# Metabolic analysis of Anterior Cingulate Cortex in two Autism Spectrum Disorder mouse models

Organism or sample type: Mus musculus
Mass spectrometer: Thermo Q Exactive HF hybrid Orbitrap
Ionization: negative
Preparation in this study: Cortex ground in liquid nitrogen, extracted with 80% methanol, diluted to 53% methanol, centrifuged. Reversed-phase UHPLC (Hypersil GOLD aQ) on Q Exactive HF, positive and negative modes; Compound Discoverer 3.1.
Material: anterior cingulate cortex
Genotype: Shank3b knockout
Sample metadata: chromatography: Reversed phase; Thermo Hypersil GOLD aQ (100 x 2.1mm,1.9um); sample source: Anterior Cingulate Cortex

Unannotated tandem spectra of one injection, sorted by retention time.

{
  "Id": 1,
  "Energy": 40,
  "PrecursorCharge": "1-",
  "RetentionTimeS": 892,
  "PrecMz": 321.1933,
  "mz_values": [321.1926, 76.9704, 303.1819, 150.9890, 94.9810, 305.1602, 287.1512, 134.9941, 152.9680, 74.9910, 304.1853, 136.9738, 302.2924, 149.0087, 142.9245, 108.9962],
  "intensity_values": [100, 44, 41, 9, 8, 6, 6, 5, 3, 3, 3, 2, 2, 2, 2, 2]
}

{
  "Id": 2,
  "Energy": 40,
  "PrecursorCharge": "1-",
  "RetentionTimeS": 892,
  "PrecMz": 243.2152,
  "mz_values": [243.2155, 142.9255, 227.1846, 141.9289, 143.9255, 140.9307, 130.1497],
  "intensity_values": [100, 25, 11, 11, 3, 2, 2]
}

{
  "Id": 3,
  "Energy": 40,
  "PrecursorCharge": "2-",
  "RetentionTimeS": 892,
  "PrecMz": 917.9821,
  "mz_values": [917.9820, 290.0891, 1544.8575, 1545.8691, 126.0564, 1546.8304, 1365.8911, 874.1270, 843.5708, 283.2674, 1092.7296, 184.6041, 201.7906, 137.6750, 306.3601, 138.0569],
  "intensity_values": [100, 28, 13, 13, 6, 6, 5, 5, 5, 5, 5, 5, 4, 4, 4, 4]
}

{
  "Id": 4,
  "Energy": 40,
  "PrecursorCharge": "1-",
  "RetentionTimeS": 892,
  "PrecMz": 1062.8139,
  "mz_values": [255.2334, 792.5569, 303.2332, 281.2489, 302.2997, 78.9595, 115.9211, 766.5160, 228.7602, 194.8150, 771.2383, 255.0204, 683.2708, 225.1833, 235.2500],
  "intensity_values": [100, 80, 60, 36, 13, 13, 11, 7, 7, 7, 6, 6, 6, 6, 5]
}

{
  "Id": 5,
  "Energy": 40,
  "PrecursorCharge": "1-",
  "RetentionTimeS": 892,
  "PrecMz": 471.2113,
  "mz_values": [226.9876, 381.1603, 208.9774, 210.9559, 363.1486, 471.2055, 455.1733, 212.9361, 172.9632, 149.1391, 310.7910, 121.8552, 454.1042],
  "intensity_values": [100, 100, 76, 28, 28, 26, 10, 9, 9, 8, 7, 7, 7]
}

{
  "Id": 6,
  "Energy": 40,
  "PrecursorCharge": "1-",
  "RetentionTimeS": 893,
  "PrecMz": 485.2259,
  "mz_values": [241.0029, 395.1758, 208.9760, 363.1487, 436.3217, 312.9931, 72.9134],
  "intensity_values": [100, 93, 54, 43, 40, 36, 33]
}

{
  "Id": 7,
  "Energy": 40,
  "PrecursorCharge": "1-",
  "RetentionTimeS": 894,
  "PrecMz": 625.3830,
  "mz_values": [381.1602, 363.1494, 625.3832, 210.9559, 365.1288, 381.1042, 381.2181, 609.3464, 212.9362],
  "intensity_values": [100, 32, 21, 7, 6, 3, 2, 2, 2]
}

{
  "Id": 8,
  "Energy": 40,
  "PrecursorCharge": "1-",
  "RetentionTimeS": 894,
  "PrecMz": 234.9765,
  "mz_values": [59.0141, 207.9529, 234.9759, 148.9397, 134.8946, 190.9863],
  "intensity_values": [100, 6, 4, 3, 2, 2]
}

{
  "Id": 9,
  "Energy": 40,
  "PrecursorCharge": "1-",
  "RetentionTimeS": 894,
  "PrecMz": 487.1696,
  "mz_values": [487.1702, 206.7880, 57.9734, 249.1730, 423.4287, 384.2817, 152.0650],
  "intensity_values": [100, 21, 20, 20, 19, 17, 17]
}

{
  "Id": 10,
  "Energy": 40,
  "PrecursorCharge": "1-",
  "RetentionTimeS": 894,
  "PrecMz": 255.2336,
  "mz_values": [255.2338, 255.1704, 255.3136],
  "intensity_values": [100, 1, 1]
}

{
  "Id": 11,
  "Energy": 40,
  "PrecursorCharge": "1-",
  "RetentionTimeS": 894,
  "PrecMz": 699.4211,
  "mz_values": [455.1435, 423.1124, 149.1296, 281.2509, 78.9595, 630.3710],
  "intensity_values": [100, 73, 71, 69, 59, 54]
}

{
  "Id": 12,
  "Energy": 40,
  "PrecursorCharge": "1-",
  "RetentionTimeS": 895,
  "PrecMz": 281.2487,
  "mz_values": [281.2493, 281.3222, 281.1562, 281.3103],
  "intensity_values": [100, 1, 1, 1]
}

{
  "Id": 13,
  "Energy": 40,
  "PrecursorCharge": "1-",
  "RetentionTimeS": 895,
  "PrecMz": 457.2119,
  "mz_values": [281.2498, 457.2110, 59.0141, 302.2911, 152.9960, 89.9255, 78.9590, 398.1976, 382.0655, 90.9340, 94.0536, 351.0158, 169.9293, 137.0037],
  "intensity_values": [100, 79, 65, 19, 18, 10, 8, 6, 6, 6, 5, 5, 5, 5]
}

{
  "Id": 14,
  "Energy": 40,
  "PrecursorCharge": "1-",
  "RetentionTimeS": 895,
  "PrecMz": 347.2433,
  "mz_values": [59.0140, 302.3032, 57.9135, 139.0582],
  "intensity_values": [100, 98, 40, 38]
}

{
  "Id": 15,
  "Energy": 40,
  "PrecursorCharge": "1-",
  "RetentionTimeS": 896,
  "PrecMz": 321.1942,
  "mz_values": [321.1929, 303.1822, 76.9703, 94.9810, 150.9895, 305.1625, 287.1511, 134.9942, 74.9908, 101.1400, 152.9687, 246.2223, 93.0014, 245.2416, 162.1233, 66.9762, 96.9179],
  "intensity_values": [100, 45, 41, 11, 10, 8, 7, 4, 4, 3, 3, 2, 2, 2, 2, 2, 2]
}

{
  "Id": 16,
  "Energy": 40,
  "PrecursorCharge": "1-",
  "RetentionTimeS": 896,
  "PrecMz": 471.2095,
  "mz_values": [226.9872, 381.1602, 208.9769, 210.9570, 363.1484, 471.2134, 455.1797, 212.9355, 365.1224, 57.9045, 78.9596, 147.8701, 94.0951],
  "intensity_values": [100, 78, 56, 30, 27, 25, 9, 7, 5, 5, 5, 4, 4]
}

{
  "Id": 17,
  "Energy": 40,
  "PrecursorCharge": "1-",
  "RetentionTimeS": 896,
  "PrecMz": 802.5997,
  "mz_values": [281.2495, 506.3260, 78.9593, 224.0697],
  "intensity_values": [100, 54, 10, 4]
}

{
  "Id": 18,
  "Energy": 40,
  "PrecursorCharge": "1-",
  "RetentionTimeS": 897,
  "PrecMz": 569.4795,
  "mz_values": [281.2494, 152.9968, 78.9593, 154.0512],
  "intensity_values": [100, 20, 13, 4]
}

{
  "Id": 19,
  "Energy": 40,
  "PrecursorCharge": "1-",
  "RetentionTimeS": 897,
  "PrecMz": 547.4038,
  "mz_values": [547.4053, 303.1821, 302.2777, 287.1510, 134.9943, 321.1928, 531.3750, 149.0104, 136.9742, 78.9596, 74.9911, 440.7340, 350.3881, 377.2016, 132.8338, 60.0785],
  "intensity_values": [100, 65, 6, 6, 6, 5, 3, 3, 3, 2, 2, 2, 2, 2, 2, 2]
}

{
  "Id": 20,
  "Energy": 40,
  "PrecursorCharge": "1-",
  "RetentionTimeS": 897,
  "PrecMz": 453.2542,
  "mz_values": [59.0140, 393.2318, 172.9648, 151.9703, 67.0231],
  "intensity_values": [100, 16, 6, 5, 5]
}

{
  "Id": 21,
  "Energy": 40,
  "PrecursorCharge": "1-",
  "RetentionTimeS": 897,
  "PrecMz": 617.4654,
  "mz_values": [281.2493],
  "intensity_values": [100]
}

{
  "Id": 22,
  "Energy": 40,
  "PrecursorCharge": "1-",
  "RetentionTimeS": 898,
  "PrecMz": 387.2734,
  "mz_values": [105.0175, 281.2493, 282.2522, 116.9286, 104.0211, 143.0375, 343.1398, 329.9877, 286.8688, 65.0104],
  "intensity_values": [100, 80, 12, 11, 10, 4, 4, 4, 3, 3]
}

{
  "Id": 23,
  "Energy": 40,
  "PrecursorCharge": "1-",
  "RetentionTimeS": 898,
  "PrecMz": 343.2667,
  "mz_values": [177.9032, 99.9261, 176.8951, 115.9211, 302.2986, 301.0799, 62.9712, 70.0071],
  "intensity_values": [100, 76, 65, 59, 30, 26, 20, 19]
}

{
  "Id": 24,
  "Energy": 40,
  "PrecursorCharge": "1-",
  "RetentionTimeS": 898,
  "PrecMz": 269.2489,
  "mz_values": [269.2495, 218.9559],
  "intensity_values": [100, 1]
}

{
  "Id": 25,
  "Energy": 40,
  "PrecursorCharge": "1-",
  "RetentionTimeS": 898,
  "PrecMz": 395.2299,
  "mz_values": [59.0140, 335.2082, 150.9894, 303.1823],
  "intensity_values": [100, 9, 6, 5]
}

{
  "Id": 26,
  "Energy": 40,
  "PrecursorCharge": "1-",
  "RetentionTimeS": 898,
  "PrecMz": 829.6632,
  "mz_values": [281.2495, 302.3016],
  "intensity_values": [100, 3]
}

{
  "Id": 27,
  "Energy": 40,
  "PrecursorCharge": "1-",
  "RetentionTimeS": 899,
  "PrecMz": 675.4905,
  "mz_values": [281.2496, 302.2725, 302.3101, 127.1246],
  "intensity_values": [100, 12, 10, 6]
}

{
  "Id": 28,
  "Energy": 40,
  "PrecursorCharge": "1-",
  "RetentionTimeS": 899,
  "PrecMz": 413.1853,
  "mz_values": [168.9636, 154.9481, 331.2644, 413.1865, 186.9750, 302.2901, 59.0141, 381.1591, 108.9969, 281.2510, 363.1513, 88.0097, 290.1594],
  "intensity_values": [100, 25, 18, 9, 6, 6, 5, 4, 4, 3, 3, 2, 2]
}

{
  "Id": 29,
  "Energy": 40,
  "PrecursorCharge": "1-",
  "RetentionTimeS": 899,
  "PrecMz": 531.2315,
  "mz_values": [226.9875, 175.0219, 400.4578, 302.2988, 268.9449, 403.3857, 463.7369, 413.8178],
  "intensity_values": [100, 64, 64, 62, 61, 60, 57, 51]
}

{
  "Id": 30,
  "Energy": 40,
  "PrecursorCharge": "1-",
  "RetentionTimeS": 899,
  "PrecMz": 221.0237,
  "mz_values": [221.0240, 89.0025, 59.9860],
  "intensity_values": [100, 11, 3]
}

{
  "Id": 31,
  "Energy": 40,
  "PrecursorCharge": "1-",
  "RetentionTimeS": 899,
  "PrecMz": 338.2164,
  "mz_values": [294.2263, 56.9806, 306.1836, 302.2956],
  "intensity_values": [100, 62, 16, 10]
}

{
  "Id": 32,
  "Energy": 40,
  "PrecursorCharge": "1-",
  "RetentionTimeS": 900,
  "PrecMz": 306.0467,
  "mz_values": [288.0360, 175.0210, 302.2748, 174.0245, 302.3149, 84.9217],
  "intensity_values": [100, 87, 75, 64, 49, 27]
}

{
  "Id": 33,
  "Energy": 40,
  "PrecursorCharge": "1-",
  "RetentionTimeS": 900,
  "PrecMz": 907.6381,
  "mz_values": [381.1600, 625.3828, 302.3001, 363.1508, 115.9210, 259.9497, 302.2634, 194.9581, 90.9998],
  "intensity_values": [100, 78, 31, 26, 20, 10, 10, 9, 8]
}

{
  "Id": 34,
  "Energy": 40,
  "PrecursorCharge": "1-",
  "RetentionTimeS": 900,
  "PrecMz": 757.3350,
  "mz_values": [115.9211, 130.9443, 302.2758, 302.3176, 152.8114, 200.9781, 171.9963],
  "intensity_values": [100, 42, 31, 18, 8, 8, 8]
}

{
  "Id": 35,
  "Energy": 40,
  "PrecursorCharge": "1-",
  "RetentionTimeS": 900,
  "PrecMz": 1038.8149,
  "mz_values": [302.2890, 281.2481, 742.5364, 279.2343, 255.2351, 468.4127, 156.1011, 315.8019, 460.7273, 199.8569],
  "intensity_values": [100, 94, 74, 46, 39, 20, 19, 19, 18, 17]
}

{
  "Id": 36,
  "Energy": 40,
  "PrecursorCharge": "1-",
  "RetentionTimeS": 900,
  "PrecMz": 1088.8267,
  "mz_values": [281.2488, 792.5473, 255.2338, 303.2329, 331.2631, 279.2349, 742.5404, 335.1752, 88.1138, 695.1872, 674.2003, 149.1350, 162.8456],
  "intensity_values": [100, 94, 56, 46, 45, 34, 30, 29, 27, 26, 26, 25, 22]
}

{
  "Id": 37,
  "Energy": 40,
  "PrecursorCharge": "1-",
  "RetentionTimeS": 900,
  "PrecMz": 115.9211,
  "mz_values": [115.9210, 99.9261, 100.9263],
  "intensity_values": [100, 41, 1]
}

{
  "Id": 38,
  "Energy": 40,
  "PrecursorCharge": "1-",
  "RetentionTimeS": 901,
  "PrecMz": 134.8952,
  "mz_values": [134.8951, 99.9260, 117.9191],
  "intensity_values": [100, 7, 1]
}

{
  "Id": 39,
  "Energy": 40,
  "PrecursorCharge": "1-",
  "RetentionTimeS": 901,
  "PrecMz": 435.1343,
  "mz_values": [435.1346, 152.9961, 78.9592, 237.8707, 265.9380, 405.1234, 233.9119, 99.9265, 420.1109, 236.8632, 275.9589, 302.3069, 115.9213, 177.9039, 248.9372, 238.8771, 419.1039, 387.1114, 235.9286, 156.8054, 235.8916, 316.1352, 65.9747, 359.2214, 144.9971, 126.8605, 149.1289, 149.9278],
  "intensity_values": [100, 48, 27, 26, 19, 16, 16, 10, 8, 7, 7, 7, 6, 5, 5, 5, 5, 4, 4, 4, 4, 4, 4, 3, 3, 3, 3, 3]
}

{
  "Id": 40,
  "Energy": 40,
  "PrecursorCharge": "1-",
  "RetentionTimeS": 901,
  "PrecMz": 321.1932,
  "mz_values": [321.1929, 303.1821, 76.9703, 150.9895, 94.9808, 287.1516, 305.1621, 302.2868, 152.9685, 134.9948, 136.9736, 74.9911, 93.0013, 80.9720, 214.1549],
  "intensity_values": [100, 42, 39, 9, 9, 6, 6, 4, 4, 3, 3, 2, 2, 2, 2]
}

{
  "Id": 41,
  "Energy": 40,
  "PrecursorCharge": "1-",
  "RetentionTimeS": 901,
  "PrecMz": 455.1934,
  "mz_values": [455.1921, 99.9262, 59.0140, 126.9303, 115.9212, 302.2906, 142.9254, 158.9210, 179.1889, 422.7000],
  "intensity_values": [100, 48, 34, 27, 19, 12, 10, 9, 6, 5]
}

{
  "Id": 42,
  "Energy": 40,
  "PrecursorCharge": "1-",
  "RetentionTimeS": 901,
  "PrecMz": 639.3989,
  "mz_values": [395.1758, 363.1492, 639.4000, 302.2840, 339.9778, 379.1437, 224.9719, 347.1175, 181.9419],
  "intensity_values": [100, 35, 34, 5, 4, 4, 3, 3, 3]
}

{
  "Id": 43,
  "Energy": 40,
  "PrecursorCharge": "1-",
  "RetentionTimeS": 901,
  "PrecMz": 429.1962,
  "mz_values": [115.9211, 429.1955, 116.9289, 59.0140, 172.9547, 100.9339, 99.9260],
  "intensity_values": [100, 7, 6, 4, 4, 4, 4]
}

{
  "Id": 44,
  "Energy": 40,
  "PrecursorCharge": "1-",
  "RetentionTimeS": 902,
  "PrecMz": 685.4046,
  "mz_values": [381.1600, 625.3828, 363.1502, 365.1260, 423.1165, 302.2973, 210.9552, 441.1246, 129.9158, 331.8602, 184.8182, 522.9714, 246.0423, 169.9892, 642.8569, 167.1877],
  "intensity_values": [100, 52, 34, 11, 8, 8, 6, 6, 4, 4, 4, 4, 3, 3, 3, 3]
}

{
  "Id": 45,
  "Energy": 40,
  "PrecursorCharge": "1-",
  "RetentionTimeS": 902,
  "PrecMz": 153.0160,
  "mz_values": [133.0097, 153.0159, 78.9596, 134.0093, 120.8972, 89.0033, 133.0407],
  "intensity_values": [100, 22, 8, 3, 3, 3, 2]
}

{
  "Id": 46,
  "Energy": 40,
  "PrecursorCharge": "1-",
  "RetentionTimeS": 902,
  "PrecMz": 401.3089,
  "mz_values": [255.2334, 399.1839, 131.0527, 401.3063, 159.8364, 235.2415, 117.0375, 61.9252],
  "intensity_values": [100, 17, 15, 14, 9, 7, 7, 7]
}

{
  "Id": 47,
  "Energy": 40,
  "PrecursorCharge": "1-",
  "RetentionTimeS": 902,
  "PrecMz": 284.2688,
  "mz_values": [284.2685, 217.2211, 199.8509, 205.1346, 61.9736],
  "intensity_values": [100, 5, 5, 5, 5]
}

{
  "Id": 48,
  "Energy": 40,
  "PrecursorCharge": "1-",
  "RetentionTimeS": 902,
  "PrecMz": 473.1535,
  "mz_values": [473.1500, 383.1574, 228.9859, 228.9301, 210.9740, 212.9537, 208.9775, 302.2698, 226.9874, 227.9879, 302.3109, 423.1136, 459.1371, 455.1434, 209.9785, 320.9569, 67.9406, 270.9222, 61.9135, 77.9072, 129.9123],
  "intensity_values": [100, 65, 53, 30, 26, 24, 23, 20, 18, 18, 15, 15, 15, 12, 12, 11, 9, 9, 8, 8, 7]
}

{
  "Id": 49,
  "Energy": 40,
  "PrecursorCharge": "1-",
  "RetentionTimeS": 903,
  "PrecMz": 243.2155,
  "mz_values": [243.2156, 142.9256, 141.9291, 227.1845, 89.0430, 140.9303, 67.9663],
  "intensity_values": [100, 27, 14, 11, 3, 2, 2]
}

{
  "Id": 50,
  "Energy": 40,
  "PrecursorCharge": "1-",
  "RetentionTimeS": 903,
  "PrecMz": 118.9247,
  "mz_values": [118.9248, 101.9239, 99.9257, 101.9312, 108.0145],
  "intensity_values": [100, 5, 2, 1, 1]
}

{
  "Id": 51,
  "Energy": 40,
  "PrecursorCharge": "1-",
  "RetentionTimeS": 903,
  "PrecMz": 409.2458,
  "mz_values": [96.9604, 59.0140, 152.9964, 78.9594, 79.9577, 349.2264, 268.3253],
  "intensity_values": [100, 86, 20, 16, 14, 12, 8]
}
